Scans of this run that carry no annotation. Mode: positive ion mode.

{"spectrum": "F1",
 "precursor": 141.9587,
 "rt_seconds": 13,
 "productMz": [55.939, 56.946, 62.932, 90.948, 97.969, 98.898, 100.895, 102.893, 113.965, 117.946, 118.943, 121.966, 128.938, 136.954],
 "RelativeIntensity": [41, 45, 34, 34, 20, 49, 86, 25, 38, 35, 73, 100, 22, 44]}

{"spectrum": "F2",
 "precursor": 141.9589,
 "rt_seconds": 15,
 "productMz": [62.932, 98.898, 100.895, 101.895, 102.893, 112.022, 113.029, 116.909, 118.906, 120.904, 121.965, 126.903, 134.919, 136.917],
 "RelativeIntensity": [7, 60, 100, 12, 34, 6, 9, 22, 32, 7, 19, 6, 5, 6]}

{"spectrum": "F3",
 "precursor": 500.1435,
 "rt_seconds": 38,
 "productMz": [169.987, 202.107, 207.032, 225.978, 234.018, 236.017, 264.030, 265.032, 266.027, 282.040, 283.043, 284.039, 285.042, 297.016],
 "RelativeIntensity": [7, 4, 6, 5, 12, 4, 37, 4, 15, 100, 12, 42, 4, 4]}

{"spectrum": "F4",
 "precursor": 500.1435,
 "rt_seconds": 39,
 "productMz": [169.988, 207.031, 225.977, 233.010, 234.018, 252.029, 264.030, 265.033, 266.028, 282.040, 283.043, 284.038, 285.041, 297.013],
 "RelativeIntensity": [7, 6, 5, 3, 9, 5, 37, 5, 15, 100, 13, 39, 3, 4]}

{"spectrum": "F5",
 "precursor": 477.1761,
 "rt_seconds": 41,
 "productMz": [205.037, 223.050, 226.017, 234.042, 242.099, 244.026, 258.066, 274.036, 276.076, 292.049, 293.052, 294.087, 388.038, 473.952],
 "RelativeIntensity": [11, 14, 27, 44, 11, 47, 13, 47, 41, 100, 15, 15, 17, 13]}

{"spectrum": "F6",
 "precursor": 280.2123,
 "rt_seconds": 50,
 "productMz": [87.050, 104.108, 105.068, 105.112, 148.075, 149.962, 151.980, 167.976, 184.003, 239.964, 257.973, 260.117, 275.986, 280.213],
 "RelativeIntensity": [5, 90, 7, 11, 5, 5, 7, 8, 6, 5, 11, 10, 19, 100]}

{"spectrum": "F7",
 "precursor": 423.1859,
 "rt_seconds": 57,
 "productMz": [104.110, 130.050, 136.075, 178.069, 195.122, 239.142, 259.118, 261.132, 262.136, 313.029, 361.159, 421.165, 423.184],
 "RelativeIntensity": [5, 4, 4, 4, 5, 4, 4, 100, 17, 4, 5, 44, 96]}

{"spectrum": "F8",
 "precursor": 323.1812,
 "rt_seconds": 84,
 "productMz": [86.062, 132.046, 144.075, 178.050, 213.126, 220.116, 238.086, 280.177, 303.067, 303.143, 304.146, 305.143, 321.152],
 "RelativeIntensity": [3, 2, 2, 6, 2, 2, 1, 8, 2, 100, 13, 3, 27]}

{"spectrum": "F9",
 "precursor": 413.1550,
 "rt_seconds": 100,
 "productMz": [161.073, 253.108, 281.107, 314.084, 331.177, 349.183, 350.189, 413.156],
 "RelativeIntensity": [3, 6, 4, 4, 7, 100, 16, 37]}

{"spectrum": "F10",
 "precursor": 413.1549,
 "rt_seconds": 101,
 "productMz": [253.110, 281.108, 287.154, 314.084, 331.175, 349.184, 350.187, 411.141, 413.154],
 "RelativeIntensity": [2, 7, 2, 4, 7, 100, 16, 2, 29]}

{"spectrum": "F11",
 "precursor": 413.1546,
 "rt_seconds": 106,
 "productMz": [183.147, 281.108, 331.172, 349.185, 350.185, 351.187, 413.154],
 "RelativeIntensity": [3, 3, 7, 100, 15, 5, 47]}

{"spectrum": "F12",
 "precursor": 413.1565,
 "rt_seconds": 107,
 "productMz": [281.105, 331.180, 349.184, 350.188, 351.193, 413.155],
 "RelativeIntensity": [3, 3, 100, 16, 3, 33]}

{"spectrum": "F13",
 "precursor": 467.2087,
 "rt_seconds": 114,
 "productMz": [256.116, 305.158, 306.161, 465.194, 467.211],
 "RelativeIntensity": [8, 100, 18, 11, 63]}

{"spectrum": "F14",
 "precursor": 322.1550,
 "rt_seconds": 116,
 "productMz": [159.090, 303.083, 303.142, 304.147, 305.155, 322.154],
 "RelativeIntensity": [2, 3, 100, 15, 3, 7]}

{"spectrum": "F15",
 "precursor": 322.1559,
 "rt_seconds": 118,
 "productMz": [303.142, 304.143, 305.136, 322.157],
 "RelativeIntensity": [100, 14, 3, 4]}

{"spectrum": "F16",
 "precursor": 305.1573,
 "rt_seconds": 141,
 "productMz": [195.092, 196.095, 206.083, 207.093, 208.099, 221.109, 224.098, 225.103, 249.098, 285.123, 286.124, 303.136, 305.159],
 "RelativeIntensity": [100, 16, 2, 10, 6, 2, 5, 3, 3, 27, 6, 9, 43]}

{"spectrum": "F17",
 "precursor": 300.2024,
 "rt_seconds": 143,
 "productMz": [133.089, 182.088, 195.093, 196.093, 207.093, 208.097, 224.094, 267.117, 285.123, 286.121],
 "RelativeIntensity": [4, 5, 100, 10, 14, 5, 5, 5, 35, 5]}

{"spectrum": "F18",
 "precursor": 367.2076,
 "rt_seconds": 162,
 "productMz": [86.061, 112.078, 121.066, 324.202, 325.205, 333.143, 347.168, 348.171, 349.173, 365.179],
 "RelativeIntensity": [3, 1, 2, 26, 2, 1, 100, 12, 4, 45]}

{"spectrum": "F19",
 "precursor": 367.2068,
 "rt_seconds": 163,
 "productMz": [68.050, 86.061, 87.045, 89.062, 121.065, 156.070, 324.202, 325.207, 347.168, 348.171, 349.173, 365.178],
 "RelativeIntensity": [2, 5, 2, 1, 2, 1, 30, 2, 100, 16, 3, 53]}

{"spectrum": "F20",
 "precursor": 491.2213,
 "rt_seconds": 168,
 "productMz": [133.086, 283.175, 287.145, 303.139, 305.158, 306.163, 401.186, 491.220],
 "RelativeIntensity": [2, 2, 2, 2, 17, 4, 2, 100]}

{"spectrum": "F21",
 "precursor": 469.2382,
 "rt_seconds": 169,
 "productMz": [89.062, 98.061, 133.085, 177.113, 213.125, 283.170, 287.149, 295.095, 305.108, 305.157, 306.160, 347.165, 407.191, 467.210],
 "RelativeIntensity": [3, 2, 7, 3, 3, 6, 3, 3, 3, 84, 16, 2, 7, 100]}

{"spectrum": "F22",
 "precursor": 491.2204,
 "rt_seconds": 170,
 "productMz": [87.045, 283.176, 284.181, 305.158, 306.156, 401.186, 488.306, 491.220],
 "RelativeIntensity": [2, 1, 1, 25, 4, 2, 2, 100]}

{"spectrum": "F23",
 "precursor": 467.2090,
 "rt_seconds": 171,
 "productMz": [133.086, 213.122, 259.124, 287.148, 305.096, 305.157, 306.160, 317.077, 335.091, 347.173, 377.180, 407.188, 465.195, 467.211],
 "RelativeIntensity": [4, 4, 4, 4, 4, 85, 11, 5, 2, 4, 5, 7, 9, 100]}

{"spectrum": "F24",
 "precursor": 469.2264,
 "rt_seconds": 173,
 "productMz": [213.122, 259.113, 277.095, 287.147, 305.156, 347.161, 365.151, 377.175, 407.184, 409.175, 449.194, 466.207, 467.209, 469.226],
 "RelativeIntensity": [5, 3, 2, 4, 9, 2, 1, 2, 3, 8, 2, 1, 30, 100]}

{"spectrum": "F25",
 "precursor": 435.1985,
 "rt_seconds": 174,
 "productMz": [89.061, 98.985, 109.006, 125.000, 133.086, 135.021, 153.031, 177.112, 179.047, 241.087, 283.173, 285.118, 371.235],
 "RelativeIntensity": [25, 7, 100, 12, 28, 15, 44, 11, 17, 5, 7, 8, 9]}

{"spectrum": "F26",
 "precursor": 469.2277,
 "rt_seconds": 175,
 "productMz": [89.062, 104.106, 213.125, 259.115, 277.096, 283.174, 287.148, 305.157, 321.123, 365.147, 409.172, 455.137, 467.208, 469.226],
 "RelativeIntensity": [6, 11, 12, 6, 4, 7, 8, 13, 5, 5, 23, 5, 56, 100]}

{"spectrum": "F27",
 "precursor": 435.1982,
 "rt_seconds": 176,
 "productMz": [89.061, 109.006, 110.010, 125.001, 133.087, 135.022, 153.032, 177.110, 179.046, 195.088, 197.057, 241.082, 285.113, 305.157],
 "RelativeIntensity": [21, 100, 7, 9, 24, 12, 34, 8, 12, 6, 8, 9, 9, 7]}

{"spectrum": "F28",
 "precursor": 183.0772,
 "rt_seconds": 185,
 "productMz": [98.974, 100.027, 100.991, 113.034, 119.001, 126.043, 137.010, 139.053, 143.001, 145.018, 161.064, 163.027, 179.023, 181.037],
 "RelativeIntensity": [9, 9, 31, 13, 31, 17, 28, 33, 15, 37, 16, 100, 10, 45]}

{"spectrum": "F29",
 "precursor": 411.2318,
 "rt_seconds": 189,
 "productMz": [86.061, 89.060, 112.076, 174.112, 218.135, 368.227, 369.229, 370.238, 391.192, 392.195, 393.198, 409.202],
 "RelativeIntensity": [2, 2, 1, 1, 1, 26, 4, 1, 100, 19, 2, 96]}

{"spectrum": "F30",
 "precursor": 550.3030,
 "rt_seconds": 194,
 "productMz": [85.028, 89.060, 127.039, 133.085, 134.090, 145.048, 163.060, 177.112, 221.138, 283.172, 327.201, 371.226, 372.229, 393.207],
 "RelativeIntensity": [5, 41, 17, 100, 8, 12, 5, 45, 9, 8, 10, 92, 18, 87]}

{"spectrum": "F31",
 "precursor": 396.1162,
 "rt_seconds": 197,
 "productMz": [172.086, 243.086, 244.088, 317.056, 331.067, 335.065, 349.079, 359.063, 373.077, 377.142, 378.145, 391.091, 393.206, 394.210],
 "RelativeIntensity": [7, 57, 7, 7, 7, 18, 28, 11, 13, 31, 9, 7, 100, 43]}

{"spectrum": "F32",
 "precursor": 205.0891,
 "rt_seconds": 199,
 "productMz": [100.990, 119.001, 126.044, 137.012, 139.050, 145.016, 148.057, 161.011, 161.064, 163.027, 181.037, 183.076, 189.042, 205.088],
 "RelativeIntensity": [41, 43, 22, 25, 54, 46, 24, 11, 47, 100, 60, 28, 24, 9]}

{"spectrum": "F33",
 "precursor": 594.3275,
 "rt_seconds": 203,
 "productMz": [89.060, 127.038, 133.085, 134.089, 145.048, 163.059, 177.111, 221.136, 327.198, 368.152, 371.224, 415.250, 416.252, 437.233],
 "RelativeIntensity": [33, 11, 100, 7, 8, 5, 45, 10, 5, 8, 9, 79, 12, 40]}

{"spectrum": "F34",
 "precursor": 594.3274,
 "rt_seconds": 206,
 "productMz": [89.060, 127.038, 133.085, 134.089, 145.048, 177.111, 178.114, 221.136, 265.162, 327.199, 371.223, 415.250, 416.254, 437.231],
 "RelativeIntensity": [30, 8, 92, 6, 6, 47, 5, 11, 4, 5, 8, 100, 20, 17]}

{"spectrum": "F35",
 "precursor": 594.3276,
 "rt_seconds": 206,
 "productMz": [89.060, 127.038, 133.085, 134.089, 145.048, 177.111, 178.113, 221.136, 283.172, 327.198, 371.223, 415.250, 416.253, 437.232],
 "RelativeIntensity": [34, 11, 100, 8, 6, 43, 4, 10, 3, 6, 8, 84, 19, 31]}

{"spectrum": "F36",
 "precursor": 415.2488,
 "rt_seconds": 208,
 "productMz": [87.044, 89.060, 90.063, 107.070, 131.069, 133.085, 134.088, 175.094, 177.110, 178.114, 221.135, 239.145, 371.224, 415.244],
 "RelativeIntensity": [4, 79, 4, 2, 2, 100, 7, 2, 27, 2, 2, 1, 2, 4]}

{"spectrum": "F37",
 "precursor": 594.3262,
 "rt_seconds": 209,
 "productMz": [133.081, 137.084, 138.092, 177.110, 180.136, 181.139, 218.153, 240.088, 283.055, 313.069, 367.078, 384.771, 397.081, 415.102],
 "RelativeIntensity": [4, 3, 22, 3, 100, 17, 3, 4, 5, 7, 3, 5, 3, 7]}

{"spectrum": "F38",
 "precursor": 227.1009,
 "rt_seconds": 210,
 "productMz": [100.991, 119.000, 126.043, 137.009, 139.050, 145.015, 161.062, 163.026, 181.036, 183.076, 189.042, 205.089, 207.052, 225.063],
 "RelativeIntensity": [35, 44, 23, 21, 47, 47, 55, 100, 62, 35, 37, 29, 84, 21]}

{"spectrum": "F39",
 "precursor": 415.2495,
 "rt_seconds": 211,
 "productMz": [87.045, 89.060, 90.062, 107.069, 116.069, 131.070, 133.085, 134.088, 177.110, 178.113, 187.106, 221.136, 415.248],
 "RelativeIntensity": [4, 100, 5, 3, 1, 1, 76, 6, 15, 1, 1, 1, 1]}

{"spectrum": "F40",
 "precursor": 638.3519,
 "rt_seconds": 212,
 "productMz": [89.060, 127.038, 133.085, 134.088, 145.047, 177.111, 221.137, 265.162, 371.226, 415.249, 459.275, 460.279, 481.258, 638.352],
 "RelativeIntensity": [32, 7, 97, 8, 7, 48, 11, 6, 5, 7, 100, 23, 19, 7]}

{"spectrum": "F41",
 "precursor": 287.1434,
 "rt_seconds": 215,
 "productMz": [105.034, 160.988, 164.100, 179.001, 197.010, 202.104, 215.021, 216.023, 225.101, 259.114, 269.124, 287.143],
 "RelativeIntensity": [7, 9, 4, 13, 28, 4, 22, 6, 9, 6, 19, 100]}

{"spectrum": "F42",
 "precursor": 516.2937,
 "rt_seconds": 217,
 "productMz": [89.060, 133.084, 177.109, 221.134, 249.037, 293.064, 337.087, 381.115, 425.136, 426.139, 459.273, 470.169, 513.190, 514.197],
 "RelativeIntensity": [57, 100, 30, 11, 12, 9, 13, 9, 19, 9, 16, 10, 30, 12]}

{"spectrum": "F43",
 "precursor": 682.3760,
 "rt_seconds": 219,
 "productMz": [89.060, 127.038, 133.085, 134.088, 145.049, 177.110, 178.113, 221.135, 265.162, 459.274, 503.299, 504.302, 525.280, 682.375],
 "RelativeIntensity": [31, 6, 100, 7, 5, 51, 6, 15, 6, 8, 96, 23, 12, 10]}

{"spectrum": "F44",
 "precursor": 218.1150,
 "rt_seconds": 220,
 "productMz": [145.087, 146.094, 156.080, 157.087, 158.093, 173.082, 174.089, 175.093, 188.104, 189.076, 202.084, 203.090, 204.094, 218.114],
 "RelativeIntensity": [6, 3, 2, 7, 2, 7, 45, 5, 1, 2, 100, 34, 3, 2]}

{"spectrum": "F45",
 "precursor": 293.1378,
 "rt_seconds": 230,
 "productMz": [145.014, 161.061, 163.025, 181.036, 183.075, 189.040, 207.051, 218.096, 233.065, 249.113, 251.076, 271.126, 277.092, 293.138],
 "RelativeIntensity": [18, 38, 39, 30, 19, 26, 59, 18, 38, 19, 66, 50, 45, 100]}

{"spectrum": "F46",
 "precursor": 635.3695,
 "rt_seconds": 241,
 "productMz": [87.043, 89.059, 90.062, 131.067, 133.083, 134.086, 175.094, 177.108, 178.111, 221.133, 243.086, 244.086, 379.175, 635.370],
 "RelativeIntensity": [7, 57, 3, 7, 100, 8, 6, 34, 4, 8, 2, 2, 4, 2]}

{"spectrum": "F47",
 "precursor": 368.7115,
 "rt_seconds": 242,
 "productMz": [87.043, 89.059, 99.042, 111.042, 113.058, 122.063, 129.052, 131.068, 133.082, 138.028, 144.073, 147.035, 155.065, 175.093],
 "RelativeIntensity": [100, 64, 33, 33, 22, 18, 15, 17, 51, 13, 12, 33, 19, 12]}

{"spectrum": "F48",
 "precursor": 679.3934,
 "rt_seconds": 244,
 "productMz": [87.043, 89.058, 90.063, 107.068, 131.066, 133.083, 134.085, 175.092, 177.108, 178.112, 221.132, 265.157, 642.353, 679.392],
 "RelativeIntensity": [7, 56, 2, 2, 6, 100, 7, 5, 36, 4, 7, 2, 4, 4]}

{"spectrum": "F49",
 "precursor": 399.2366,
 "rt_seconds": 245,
 "productMz": [87.043, 89.058, 99.042, 111.041, 122.062, 133.083, 155.066, 177.107, 305.149, 331.164, 347.159, 349.174, 391.185, 393.199],
 "RelativeIntensity": [41, 87, 51, 41, 37, 100, 40, 28, 24, 25, 29, 35, 38, 26]}

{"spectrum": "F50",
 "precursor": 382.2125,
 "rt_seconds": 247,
 "productMz": [89.058, 102.066, 133.083, 144.074, 177.108, 183.144, 196.080, 207.050, 218.094, 233.064, 240.107, 251.074, 277.089, 359.174],
 "RelativeIntensity": [80, 12, 100, 13, 41, 18, 12, 26, 17, 20, 13, 30, 25, 25]}

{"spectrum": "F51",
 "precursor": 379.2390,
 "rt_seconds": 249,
 "productMz": [73.028, 80.055, 87.042, 89.058, 102.065, 124.079, 133.083, 144.077, 177.107, 196.080, 218.092, 251.073, 262.116, 377.204],
 "RelativeIntensity": [9, 8, 9, 66, 21, 29, 100, 9, 28, 8, 8, 11, 9, 45]}

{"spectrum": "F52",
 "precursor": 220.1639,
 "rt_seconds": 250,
 "productMz": [91.053, 108.078, 118.062, 119.046, 119.069, 120.077, 134.057, 135.064, 136.072, 137.075, 164.103, 165.106, 174.087, 202.081],
 "RelativeIntensity": [3, 5, 4, 2, 2, 2, 2, 21, 39, 3, 100, 8, 3, 3]}

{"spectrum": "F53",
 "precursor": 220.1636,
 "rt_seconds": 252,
 "productMz": [118.063, 134.057, 135.063, 136.072, 147.064, 148.072, 160.071, 164.103, 165.105, 174.087, 188.102, 190.118, 202.116, 218.147],
 "RelativeIntensity": [6, 8, 22, 41, 6, 9, 12, 100, 7, 14, 8, 6, 8, 9]}

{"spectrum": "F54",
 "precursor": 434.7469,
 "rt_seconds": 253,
 "productMz": [87.043, 89.058, 99.042, 100.050, 111.042, 122.062, 129.050, 133.082, 144.074, 155.066, 177.107, 378.086, 393.196, 420.131],
 "RelativeIntensity": [48, 100, 45, 16, 36, 29, 17, 93, 19, 26, 33, 50, 15, 15]}

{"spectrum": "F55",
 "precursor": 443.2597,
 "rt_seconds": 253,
 "productMz": [87.042, 89.058, 99.041, 111.041, 122.062, 133.083, 144.074, 155.067, 177.107, 305.148, 349.172, 391.183, 393.198, 435.206],
 "RelativeIntensity": [35, 78, 34, 27, 25, 100, 20, 28, 29, 17, 22, 20, 24, 23]}

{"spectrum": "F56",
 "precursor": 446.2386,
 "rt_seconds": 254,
 "productMz": [87.043, 89.058, 99.041, 111.041, 122.060, 131.067, 133.083, 137.058, 155.066, 177.107, 349.173, 391.183, 393.201, 435.206],
 "RelativeIntensity": [46, 100, 31, 32, 25, 16, 91, 23, 40, 31, 23, 27, 23, 18]}

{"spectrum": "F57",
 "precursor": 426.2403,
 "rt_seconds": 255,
 "productMz": [73.028, 80.054, 89.058, 102.065, 124.078, 133.082, 134.086, 144.073, 146.089, 177.108, 207.046, 240.106, 251.071, 403.196],
 "RelativeIntensity": [7, 9, 74, 13, 13, 100, 11, 12, 9, 38, 7, 8, 12, 10]}

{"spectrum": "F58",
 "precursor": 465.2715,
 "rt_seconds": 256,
 "productMz": [87.043, 89.058, 99.042, 111.041, 122.062, 133.082, 144.073, 155.066, 177.107, 391.181, 393.197, 435.207, 437.223, 463.237],
 "RelativeIntensity": [33, 77, 29, 22, 24, 100, 18, 20, 32, 18, 24, 20, 20, 68]}

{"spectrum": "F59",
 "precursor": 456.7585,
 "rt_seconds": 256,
 "productMz": [87.043, 89.058, 99.042, 111.041, 122.062, 129.051, 131.068, 133.082, 144.074, 147.033, 155.067, 160.040, 177.107, 435.207],
 "RelativeIntensity": [51, 100, 29, 19, 20, 14, 17, 98, 13, 16, 26, 12, 28, 10]}

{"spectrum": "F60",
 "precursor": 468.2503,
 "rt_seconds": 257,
 "productMz": [87.042, 89.058, 99.041, 111.042, 113.055, 122.062, 133.082, 144.074, 155.064, 177.107, 391.181, 393.197, 435.205, 437.222],
 "RelativeIntensity": [33, 77, 27, 28, 14, 20, 100, 21, 21, 31, 24, 19, 21, 23]}

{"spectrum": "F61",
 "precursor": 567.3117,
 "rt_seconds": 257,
 "productMz": [87.042, 89.058, 111.041, 133.082, 137.056, 155.066, 177.107, 195.116, 199.090, 239.141, 243.115, 287.143, 331.166, 564.272],
 "RelativeIntensity": [13, 53, 16, 100, 12, 19, 29, 8, 9, 9, 12, 9, 8, 9]}

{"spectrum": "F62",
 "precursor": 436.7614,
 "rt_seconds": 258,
 "productMz": [58.043, 73.028, 80.054, 87.042, 89.058, 102.065, 124.077, 131.066, 133.082, 134.086, 146.089, 155.095, 177.107, 221.132],
 "RelativeIntensity": [7, 13, 9, 13, 88, 26, 16, 6, 100, 7, 7, 6, 31, 6]}

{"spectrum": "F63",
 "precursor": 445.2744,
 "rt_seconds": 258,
 "productMz": [73.027, 80.053, 87.042, 89.058, 102.065, 124.077, 131.067, 133.082, 134.086, 144.073, 146.091, 155.095, 177.107, 221.131],
 "RelativeIntensity": [5, 9, 7, 66, 19, 14, 5, 100, 8, 10, 9, 9, 36, 7]}

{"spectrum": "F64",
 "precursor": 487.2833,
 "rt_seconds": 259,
 "productMz": [87.042, 89.058, 99.041, 111.041, 122.062, 133.082, 144.073, 155.066, 177.106, 393.198, 435.207, 437.222, 479.230, 481.246],
 "RelativeIntensity": [22, 66, 29, 24, 21, 100, 24, 26, 37, 19, 21, 19, 21, 17]}

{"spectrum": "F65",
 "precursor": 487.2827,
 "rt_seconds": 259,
 "productMz": [87.042, 89.058, 99.041, 111.041, 122.061, 133.082, 144.073, 155.065, 177.107, 393.197, 435.207, 437.222, 479.231, 481.246],
 "RelativeIntensity": [29, 93, 34, 30, 20, 100, 28, 29, 39, 21, 19, 24, 20, 20]}

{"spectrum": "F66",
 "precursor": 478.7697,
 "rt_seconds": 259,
 "productMz": [87.042, 89.058, 99.042, 100.049, 111.042, 122.061, 133.082, 144.073, 147.035, 155.065, 160.039, 177.107, 349.170, 435.208],
 "RelativeIntensity": [27, 86, 25, 11, 26, 21, 100, 14, 22, 20, 12, 33, 10, 11]}

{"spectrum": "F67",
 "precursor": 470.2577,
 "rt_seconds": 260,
 "productMz": [73.027, 80.053, 89.058, 102.065, 124.077, 133.082, 134.085, 144.072, 146.089, 155.093, 166.085, 177.107, 221.131, 308.084],
 "RelativeIntensity": [7, 9, 62, 16, 17, 100, 8, 15, 7, 9, 6, 44, 9, 5]}

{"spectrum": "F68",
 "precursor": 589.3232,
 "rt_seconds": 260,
 "productMz": [87.042, 89.058, 111.041, 113.056, 133.082, 134.085, 137.056, 155.066, 177.106, 195.114, 199.091, 243.114, 283.166, 287.140],
 "RelativeIntensity": [13, 59, 14, 8, 100, 10, 10, 19, 30, 7, 10, 9, 7, 8]}

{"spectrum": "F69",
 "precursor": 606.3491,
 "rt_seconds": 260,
 "productMz": [87.042, 89.058, 133.082, 155.065, 177.106, 239.141, 243.114, 261.122, 287.139, 305.147, 349.172, 393.196, 437.222, 481.245],
 "RelativeIntensity": [12, 55, 100, 17, 39, 14, 11, 11, 11, 11, 14, 20, 24, 18]}

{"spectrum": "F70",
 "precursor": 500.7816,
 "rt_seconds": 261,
 "productMz": [87.042, 89.058, 99.041, 111.040, 113.056, 122.061, 129.051, 133.082, 144.074, 155.065, 175.091, 177.106, 437.220, 481.244],
 "RelativeIntensity": [31, 74, 25, 21, 11, 24, 12, 100, 16, 22, 10, 35, 13, 11]}

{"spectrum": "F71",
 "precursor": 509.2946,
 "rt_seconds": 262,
 "productMz": [87.042, 89.058, 99.041, 111.041, 122.061, 133.082, 144.073, 155.065, 166.085, 177.106, 393.195, 437.221, 481.246, 507.259],
 "RelativeIntensity": [21, 65, 20, 25, 14, 100, 24, 23, 15, 35, 15, 17, 19, 33]}

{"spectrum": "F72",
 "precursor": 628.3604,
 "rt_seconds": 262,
 "productMz": [87.042, 89.058, 133.082, 155.066, 177.106, 239.140, 243.115, 283.165, 287.139, 305.147, 349.172, 393.197, 437.220, 481.245],
 "RelativeIntensity": [11, 56, 100, 16, 36, 12, 12, 11, 12, 14, 13, 16, 23, 20]}

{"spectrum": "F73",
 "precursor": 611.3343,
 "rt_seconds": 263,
 "productMz": [87.042, 89.058, 111.041, 113.056, 131.067, 133.082, 137.055, 155.065, 175.090, 177.107, 199.090, 239.141, 243.115, 287.139],
 "RelativeIntensity": [13, 57, 12, 6, 8, 100, 9, 14, 7, 29, 7, 7, 8, 8]}

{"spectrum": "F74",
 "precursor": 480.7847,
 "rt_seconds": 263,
 "productMz": [80.053, 87.042, 89.058, 102.064, 124.077, 131.066, 133.081, 134.085, 146.089, 147.061, 155.094, 177.106, 217.064, 218.056],
 "RelativeIntensity": [8, 14, 58, 20, 19, 6, 100, 6, 9, 6, 13, 31, 6, 13]}

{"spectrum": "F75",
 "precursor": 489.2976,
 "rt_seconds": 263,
 "productMz": [73.027, 80.053, 87.042, 89.058, 102.065, 124.076, 133.082, 134.086, 144.073, 146.089, 155.094, 166.085, 177.106, 221.130],
 "RelativeIntensity": [6, 8, 10, 61, 17, 18, 100, 8, 14, 9, 11, 9, 48, 13]}

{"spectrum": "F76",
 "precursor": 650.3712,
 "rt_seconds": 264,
 "productMz": [87.042, 89.057, 133.081, 155.065, 177.106, 239.140, 243.114, 287.138, 305.147, 349.171, 393.195, 437.220, 481.244, 525.270],
 "RelativeIntensity": [12, 52, 100, 15, 38, 13, 12, 13, 13, 14, 17, 22, 18, 12]}

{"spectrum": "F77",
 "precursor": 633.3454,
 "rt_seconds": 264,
 "productMz": [87.042, 89.057, 111.040, 113.057, 131.066, 133.081, 137.056, 155.065, 177.106, 199.090, 243.114, 287.138, 331.163, 630.305],
 "RelativeIntensity": [11, 49, 10, 7, 8, 100, 8, 15, 32, 8, 9, 7, 8, 7]}

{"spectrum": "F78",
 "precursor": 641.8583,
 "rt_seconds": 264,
 "productMz": [87.042, 89.058, 133.081, 155.065, 175.091, 177.106, 199.090, 239.141, 283.166, 327.189, 331.162, 393.195, 437.220, 481.244],
 "RelativeIntensity": [12, 50, 100, 13, 9, 34, 9, 11, 12, 9, 9, 10, 13, 11]}

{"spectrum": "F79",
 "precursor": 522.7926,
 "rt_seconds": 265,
 "productMz": [87.043, 89.057, 99.041, 111.041, 122.061, 129.049, 131.066, 133.081, 134.084, 144.072, 155.065, 175.087, 177.106, 481.245],
 "RelativeIntensity": [17, 70, 15, 21, 15, 11, 15, 100, 10, 17, 16, 9, 35, 10]}

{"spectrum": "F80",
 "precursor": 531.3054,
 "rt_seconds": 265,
 "productMz": [87.042, 89.057, 99.040, 111.041, 122.060, 133.082, 144.072, 155.065, 177.106, 393.192, 437.218, 481.242, 525.271, 529.243],
 "RelativeIntensity": [28, 65, 17, 22, 14, 100, 14, 18, 46, 13, 16, 16, 14, 13]}

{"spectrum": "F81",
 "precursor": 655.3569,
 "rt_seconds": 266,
 "productMz": [87.042, 89.057, 111.040, 113.056, 133.081, 137.054, 155.065, 177.106, 199.089, 243.114, 287.137, 331.163, 652.317, 652.817],
 "RelativeIntensity": [13, 59, 11, 9, 100, 11, 14, 32, 10, 10, 9, 9, 19, 11]}

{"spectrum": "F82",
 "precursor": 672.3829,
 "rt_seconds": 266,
 "productMz": [89.057, 133.081, 155.065, 177.106, 239.140, 243.114, 283.164, 287.138, 331.163, 349.171, 393.195, 437.220, 481.244, 525.268],
 "RelativeIntensity": [44, 100, 13, 39, 10, 13, 12, 14, 12, 12, 15, 20, 19, 14]}

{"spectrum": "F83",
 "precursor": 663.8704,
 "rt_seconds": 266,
 "productMz": [87.042, 89.057, 133.081, 155.064, 177.106, 195.116, 239.141, 243.113, 283.164, 287.139, 331.162, 393.195, 437.219, 481.244],
 "RelativeIntensity": [11, 49, 100, 13, 39, 10, 12, 10, 10, 11, 9, 10, 12, 10]}

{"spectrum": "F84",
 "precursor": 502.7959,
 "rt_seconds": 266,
 "productMz": [73.027, 80.053, 87.042, 89.057, 102.064, 111.041, 124.077, 131.067, 133.081, 155.093, 177.105, 221.131, 393.198, 481.237],
 "RelativeIntensity": [7, 8, 13, 67, 18, 10, 16, 9, 100, 6, 40, 8, 7, 7]}

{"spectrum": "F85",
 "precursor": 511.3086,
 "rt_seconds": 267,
 "productMz": [80.052, 87.042, 89.057, 102.065, 124.077, 133.081, 134.083, 144.072, 146.088, 155.092, 166.085, 177.106, 221.134, 509.273],
 "RelativeIntensity": [7, 7, 62, 13, 19, 100, 8, 15, 7, 10, 6, 44, 12, 40]}

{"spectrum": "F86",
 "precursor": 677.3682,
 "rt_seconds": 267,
 "productMz": [87.042, 89.057, 111.040, 133.081, 155.064, 177.106, 243.114, 393.195, 437.220, 481.244, 525.269, 674.329, 674.831, 675.332],
 "RelativeIntensity": [13, 55, 11, 100, 16, 36, 11, 11, 14, 17, 13, 33, 24, 12]}

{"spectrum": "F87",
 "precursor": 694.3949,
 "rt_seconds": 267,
 "productMz": [89.057, 133.081, 155.065, 177.106, 199.090, 239.140, 283.164, 287.138, 331.163, 349.171, 393.195, 437.219, 481.244, 525.268],
 "RelativeIntensity": [46, 100, 12, 41, 11, 11, 11, 13, 12, 12, 13, 17, 16, 12]}

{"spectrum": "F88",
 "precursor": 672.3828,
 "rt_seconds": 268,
 "productMz": [87.042, 89.057, 111.041, 131.066, 133.081, 155.065, 177.106, 239.140, 243.113, 283.166, 287.137, 437.218, 481.244, 525.268],
 "RelativeIntensity": [13, 54, 10, 9, 100, 13, 44, 9, 9, 9, 10, 12, 13, 12]}

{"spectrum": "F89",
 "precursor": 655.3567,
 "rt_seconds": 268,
 "productMz": [87.042, 89.057, 111.040, 113.056, 133.081, 134.086, 137.055, 155.065, 157.080, 175.090, 177.106, 239.138, 283.163, 375.187],
 "RelativeIntensity": [15, 56, 10, 8, 100, 7, 10, 12, 6, 7, 36, 8, 7, 7]}

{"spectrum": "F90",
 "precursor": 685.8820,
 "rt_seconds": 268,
 "productMz": [87.042, 89.057, 133.081, 155.065, 177.106, 199.089, 239.140, 243.114, 283.164, 287.138, 331.162, 375.187, 437.220, 481.243],
 "RelativeIntensity": [10, 47, 100, 14, 43, 9, 12, 10, 12, 10, 10, 9, 12, 10]}

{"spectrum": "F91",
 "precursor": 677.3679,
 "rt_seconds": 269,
 "productMz": [87.042, 89.057, 111.040, 131.066, 133.081, 134.085, 137.054, 155.065, 175.091, 177.105, 199.090, 239.140, 243.113, 287.137],
 "RelativeIntensity": [13, 54, 8, 9, 100, 8, 9, 12, 7, 35, 7, 8, 8, 6]}

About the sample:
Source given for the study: food metagenome
Acquired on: maXis
Preparation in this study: Standard ethanol extraction of liquid foods; C18 reversed-phase UHPLC on a Bruker maXis Impact, positive polarity data-dependent MS/MS.
Extract: ethanol
Method: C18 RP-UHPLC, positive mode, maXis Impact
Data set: GFOP - Food - Plate8 normalLQ
Accession: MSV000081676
